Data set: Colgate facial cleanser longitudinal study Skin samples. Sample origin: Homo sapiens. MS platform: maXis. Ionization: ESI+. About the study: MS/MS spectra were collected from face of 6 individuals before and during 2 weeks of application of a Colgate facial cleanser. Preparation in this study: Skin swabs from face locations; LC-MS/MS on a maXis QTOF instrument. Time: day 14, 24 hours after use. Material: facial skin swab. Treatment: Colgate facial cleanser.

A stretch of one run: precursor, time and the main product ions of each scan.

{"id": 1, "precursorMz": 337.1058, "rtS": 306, "peakList": [[337.1039,100],[335.2955,4],[335.2175,29],[335.1689,6],[319.2256,4],[297.1666,3],[296.8756,4],[293.1778,4],[285.1917,4],[277.1478,5]]}

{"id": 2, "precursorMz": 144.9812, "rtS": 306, "peakList": [[144.9830,100],[134.0105,4],[121.9650,19],[103.9380,12],[84.9611,10]]}

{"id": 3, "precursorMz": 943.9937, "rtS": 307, "peakList": [[943.9940,100],[786.2746,15],[670.0626,19],[614.3068,15],[382.2675,16],[339.1657,20],[326.1758,14],[233.0204,16],[209.1614,16],[193.1105,20]]}

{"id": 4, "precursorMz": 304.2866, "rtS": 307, "peakList": [[304.2894,100],[286.2897,8],[241.0731,19],[167.1765,16],[165.0618,15],[141.0890,11],[139.1500,11],[133.1072,12],[122.0366,17],[106.0678,12]]}

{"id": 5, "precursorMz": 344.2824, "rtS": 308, "peakList": [[327.1927,23],[324.2704,18],[279.2064,21],[240.2283,100],[187.1322,21],[165.0825,17],[163.0778,29],[159.1247,19],[136.1171,17],[127.0746,33]]}

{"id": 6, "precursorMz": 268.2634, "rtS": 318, "peakList": [[268.2605,100],[255.1710,10],[251.2406,13],[251.1976,9],[229.2230,11],[227.1257,9],[219.2055,12],[211.1954,11],[137.1709,8],[137.0637,13]]}

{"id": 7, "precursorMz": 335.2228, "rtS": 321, "peakList": [[333.2991,47],[333.2053,52],[281.1880,42],[273.1849,54],[269.1708,77],[250.1566,100],[230.1149,52],[171.0668,88],[121.0985,47],[104.0645,83]]}

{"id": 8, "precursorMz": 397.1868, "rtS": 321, "peakList": [[395.3004,28],[351.1571,100],[333.1413,32],[315.1296,23],[287.1950,23],[259.2090,22],[241.1583,23],[223.1424,30],[193.0250,33],[157.1023,29]]}

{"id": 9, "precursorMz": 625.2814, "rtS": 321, "peakList": [[625.2817,94],[622.0373,54],[528.3201,20],[527.3115,100],[447.3433,20],[445.3099,90],[350.1680,20],[336.9358,21],[299.1179,25],[165.0186,30]]}

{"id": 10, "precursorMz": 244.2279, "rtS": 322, "peakList": [[244.2294,100],[242.2880,7],[225.1881,5],[207.1528,11],[125.0539,10],[119.0812,7]]}

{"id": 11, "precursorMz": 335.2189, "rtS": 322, "peakList": [[335.2160,100],[313.1451,10],[278.1422,11],[226.1411,13],[193.8104,10],[166.1180,14],[157.0618,10],[125.0604,12],[104.0743,11],[87.0419,14]]}

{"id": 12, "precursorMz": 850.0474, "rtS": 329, "peakList": [[850.0460,40],[809.0161,25],[808.0001,100],[676.9736,7],[675.9839,9],[388.9832,6],[299.9286,11],[248.9188,6],[247.9297,6],[227.9228,7]]}

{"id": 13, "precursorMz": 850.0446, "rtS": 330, "peakList": [[850.0504,42],[808.9934,13],[807.9991,100],[676.9730,5],[675.9877,8],[543.9607,7],[319.9446,5],[299.9323,9],[299.1595,8],[245.9361,8]]}

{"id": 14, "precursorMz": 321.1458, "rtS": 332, "peakList": [[321.1476,100],[319.2224,32],[319.1855,8],[297.1921,8],[277.2036,13],[261.1820,6],[261.1107,11],[224.1232,10],[153.0902,10],[149.0222,7]]}

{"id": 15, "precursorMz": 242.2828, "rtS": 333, "peakList": [[242.2866,100],[227.0880,10],[225.1772,22],[223.2044,15],[205.2013,7],[183.0981,10],[155.1004,12],[125.0980,11],[109.1014,10],[81.0714,15]]}

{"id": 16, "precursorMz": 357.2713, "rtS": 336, "peakList": [[355.2437,30],[355.1525,56],[333.1930,31],[260.1890,24],[193.0824,26],[147.0720,22],[130.0511,46],[129.0675,100],[104.0717,60],[93.0714,24]]}

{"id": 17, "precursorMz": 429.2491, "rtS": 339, "peakList": [[429.2458,15],[367.1469,9],[350.2975,25],[349.2946,100],[195.1216,15],[177.1104,5]]}

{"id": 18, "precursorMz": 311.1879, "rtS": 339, "peakList": [[295.2162,11],[294.2123,25],[293.2131,100],[235.0647,11],[200.1479,8],[178.0920,9],[141.0857,9],[127.1086,9],[100.1209,8],[85.0993,32]]}

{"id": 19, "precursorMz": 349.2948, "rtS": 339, "peakList": [[349.2987,100],[347.1481,14],[291.2452,19],[276.1972,12],[253.2042,13],[199.1718,14],[195.1241,39],[151.0946,15],[90.0613,17],[89.0558,12]]}

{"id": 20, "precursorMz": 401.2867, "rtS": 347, "peakList": [[401.2870,58],[399.3560,19],[399.1800,5],[298.3000,4],[297.2977,31],[296.2942,100]]}

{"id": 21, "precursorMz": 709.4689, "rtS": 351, "peakList": [[709.4717,100],[632.4818,3],[631.4709,4],[630.4757,11],[355.2104,6],[275.2573,7],[187.0235,5],[177.1127,4],[133.0803,3],[107.0689,14]]}

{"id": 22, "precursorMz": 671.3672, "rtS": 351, "peakList": [[593.4197,9],[592.4104,32],[591.4086,100],[399.1831,14]]}

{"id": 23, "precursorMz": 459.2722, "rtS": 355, "peakList": [[320.2856,21],[319.2825,100],[151.0930,11]]}

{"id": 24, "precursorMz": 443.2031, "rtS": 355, "peakList": [[443.2057,100],[427.6515,3],[364.3482,3],[364.3075,2],[364.2472,3],[363.3116,34],[362.3057,2],[219.1218,3],[195.1157,2],[149.1388,3]]}

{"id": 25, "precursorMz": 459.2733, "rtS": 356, "peakList": [[380.3368,7],[364.3159,8],[363.3092,28],[321.2988,8],[320.2856,19],[319.2829,100],[151.0975,5]]}

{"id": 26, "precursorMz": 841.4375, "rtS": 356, "peakList": [[763.4835,8],[762.4904,8],[761.4827,27],[444.2216,14],[443.2042,100],[385.2850,9],[384.2600,8],[342.2733,17],[341.2637,48],[227.1379,8]]}

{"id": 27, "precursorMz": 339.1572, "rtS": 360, "peakList": [[339.1583,100],[337.1073,44],[321.2480,29],[275.2007,14],[229.1920,14],[193.1266,15],[171.1030,17],[155.1143,25],[151.1474,14],[99.0823,19]]}

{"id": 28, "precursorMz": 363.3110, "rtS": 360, "peakList": [[301.2681,24],[245.2210,19],[214.2228,25],[196.1176,26],[195.1168,100],[167.1485,27],[134.0833,29],[133.0892,57],[103.0735,21],[89.0624,22]]}

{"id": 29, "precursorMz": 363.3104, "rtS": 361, "peakList": [[363.3057,100],[303.2288,13],[261.1844,14],[195.1260,39],[177.1127,21],[133.0891,18],[127.1514,13],[91.0640,13],[89.0583,15],[85.0983,15]]}

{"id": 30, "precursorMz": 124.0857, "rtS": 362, "peakList": [[124.0856,100],[124.0368,8],[123.1213,11]]}

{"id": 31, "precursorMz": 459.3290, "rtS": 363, "peakList": [[459.3273,100],[440.2965,6],[436.1658,8],[380.3267,13],[363.3104,44],[333.2077,7],[323.1982,9],[258.2530,8],[255.2291,9],[183.1705,9]]}

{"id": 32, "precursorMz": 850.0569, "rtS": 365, "peakList": [[850.0529,26],[809.0180,17],[808.0016,100],[675.9840,18],[533.2601,13],[531.2645,18],[526.2538,6],[525.2377,7],[319.9386,6],[177.1104,6]]}

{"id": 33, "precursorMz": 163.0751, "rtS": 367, "peakList": [[163.0765,100],[105.0334,33]]}

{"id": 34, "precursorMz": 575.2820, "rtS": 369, "peakList": [[575.2838,100],[497.3822,2],[496.3928,6],[495.3906,25],[455.3314,4],[327.2029,2],[301.2779,3],[221.1430,2],[177.1115,4],[133.0864,4]]}

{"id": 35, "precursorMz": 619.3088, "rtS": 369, "peakList": [[619.3091,100],[599.3416,1],[540.3572,2],[500.3648,2],[499.3592,13],[499.2053,1],[265.0974,1],[257.2523,1],[243.1202,1],[239.0847,2]]}

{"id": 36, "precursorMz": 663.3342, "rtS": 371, "peakList": [[663.3344,100],[583.4368,2],[561.3850,1],[544.3832,2],[543.3840,6],[366.1447,1],[365.1338,2],[283.1194,1],[239.0821,1],[133.0879,1]]}

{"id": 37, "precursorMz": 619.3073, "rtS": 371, "peakList": [[619.3077,100],[540.4110,2],[539.4125,12],[539.3495,2],[500.3640,2],[499.3543,6],[371.2231,1],[257.2436,2],[239.0862,1],[133.0873,1]]}

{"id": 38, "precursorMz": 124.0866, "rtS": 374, "peakList": [[124.3046,7],[124.0855,100],[124.0416,11],[124.0209,15]]}

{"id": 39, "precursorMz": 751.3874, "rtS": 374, "peakList": [[751.3906,100],[749.4661,1],[671.4875,4],[652.4675,2],[651.4804,2],[651.4484,3],[649.4527,1],[633.4367,2],[632.4351,3],[631.4388,12]]}

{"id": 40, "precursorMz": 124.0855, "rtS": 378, "peakList": [[124.0874,100],[124.0399,20]]}

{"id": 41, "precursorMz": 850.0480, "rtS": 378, "peakList": [[850.0480,51],[809.0053,20],[808.0068,100],[675.9890,9],[655.9845,13],[563.9581,7],[544.9626,9],[431.9376,13],[319.9314,8],[175.1136,7]]}

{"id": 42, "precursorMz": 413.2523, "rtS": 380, "peakList": [[413.2513,100],[334.2983,2],[333.3013,8],[251.0904,1],[232.1300,3],[207.1006,1],[151.0942,5],[113.1300,1],[95.0826,3],[85.1040,2]]}

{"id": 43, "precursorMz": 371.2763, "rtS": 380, "peakList": [[371.2760,100],[369.3118,2],[369.2235,12],[355.2760,4],[331.0335,3],[285.0061,2],[268.2764,2],[247.0544,2],[175.1457,4],[133.0846,2]]}

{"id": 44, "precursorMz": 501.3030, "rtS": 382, "peakList": [[501.2978,100],[498.9417,5],[443.3051,6],[320.1359,4],[319.1371,12],[301.1316,4],[275.1084,4],[250.1095,4],[159.0070,4],[97.0658,4]]}

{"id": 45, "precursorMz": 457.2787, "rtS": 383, "peakList": [[457.2838,100],[395.1905,15],[378.3447,13],[377.3282,43],[341.2753,11],[312.2053,10],[298.2875,10],[263.1018,10],[195.1238,13],[151.1227,13]]}

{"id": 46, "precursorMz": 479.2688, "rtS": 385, "peakList": [[456.2073,8],[405.3403,7],[401.3136,15],[400.3098,27],[399.3062,100],[361.2557,10],[280.1964,9],[250.1478,7],[205.1163,10],[95.0509,15]]}

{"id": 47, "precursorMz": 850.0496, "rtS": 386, "peakList": [[850.0487,30],[809.0060,11],[808.0024,100],[675.9758,10],[563.9652,5],[543.9556,6],[359.9516,6],[319.9366,5],[280.9839,5],[248.9078,5]]}

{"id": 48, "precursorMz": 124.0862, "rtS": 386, "peakList": [[124.0874,100],[123.0903,15],[123.0594,7]]}

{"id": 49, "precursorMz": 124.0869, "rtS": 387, "peakList": [[124.0863,100],[95.0870,18]]}

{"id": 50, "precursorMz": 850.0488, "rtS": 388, "peakList": [[850.0466,53],[848.3981,8],[808.9988,23],[807.9915,100],[676.9803,7],[675.9718,10],[548.2737,8],[543.9525,8],[324.3195,8],[291.2014,7]]}

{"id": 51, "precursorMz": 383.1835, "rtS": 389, "peakList": [[383.1845,100],[381.2573,16],[381.2189,8],[324.3224,8],[304.2427,9],[294.2037,8],[285.1826,9],[283.0881,11],[120.0697,8],[85.1010,12]]}

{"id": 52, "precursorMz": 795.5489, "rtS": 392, "peakList": [[795.5383,100],[792.5735,2],[548.3792,1],[497.3206,2],[363.2487,2],[350.1475,1],[321.2350,2],[295.1931,2],[281.2571,2],[163.1535,1]]}

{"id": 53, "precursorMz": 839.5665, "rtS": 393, "peakList": [[839.5633,100],[837.4499,3],[835.6248,4],[797.3428,3],[545.2756,5],[501.3118,2],[495.2185,2],[485.2654,3],[221.1519,2],[121.1010,3]]}

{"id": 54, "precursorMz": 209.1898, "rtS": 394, "peakList": [[209.1861,100],[192.1774,7],[191.1750,35],[137.1311,10],[135.1172,18],[125.9833,10],[122.1060,15],[121.0989,15],[99.0760,11],[99.0441,16]]}

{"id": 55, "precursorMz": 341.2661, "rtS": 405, "peakList": [[341.2635,100],[339.2487,12],[310.2422,4],[280.2523,7],[240.2289,11],[235.2077,5],[223.1376,4],[163.0740,21],[111.1189,7],[105.0343,6]]}

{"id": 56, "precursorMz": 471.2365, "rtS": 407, "peakList": [[471.2361,100],[392.3552,4],[391.3430,13],[367.2788,1],[348.2675,2],[285.2554,2],[195.1250,5],[177.1077,2],[121.1030,1],[89.0607,1]]}

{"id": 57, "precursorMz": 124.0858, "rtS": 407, "peakList": [[124.0877,100],[123.9656,17],[123.1149,4]]}

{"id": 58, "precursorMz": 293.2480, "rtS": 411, "peakList": [[293.2505,100],[261.2181,10],[237.1120,12],[181.1189,9],[166.1692,9],[165.1632,14],[133.1058,12],[110.1065,7],[107.0877,15],[85.0637,9]]}

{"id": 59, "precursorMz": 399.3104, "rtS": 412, "peakList": [[399.3068,100],[397.2976,4],[397.2050,18],[383.3169,3],[363.3297,3],[339.2466,3],[305.2531,5],[231.1731,2],[229.1577,5],[113.0933,3]]}

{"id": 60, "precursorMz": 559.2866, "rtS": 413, "peakList": [[559.2870,100],[557.3829,3],[517.2646,1],[515.2563,2],[480.3388,1],[439.3374,3],[435.3015,1],[283.1710,1],[165.0571,1],[102.0715,1]]}
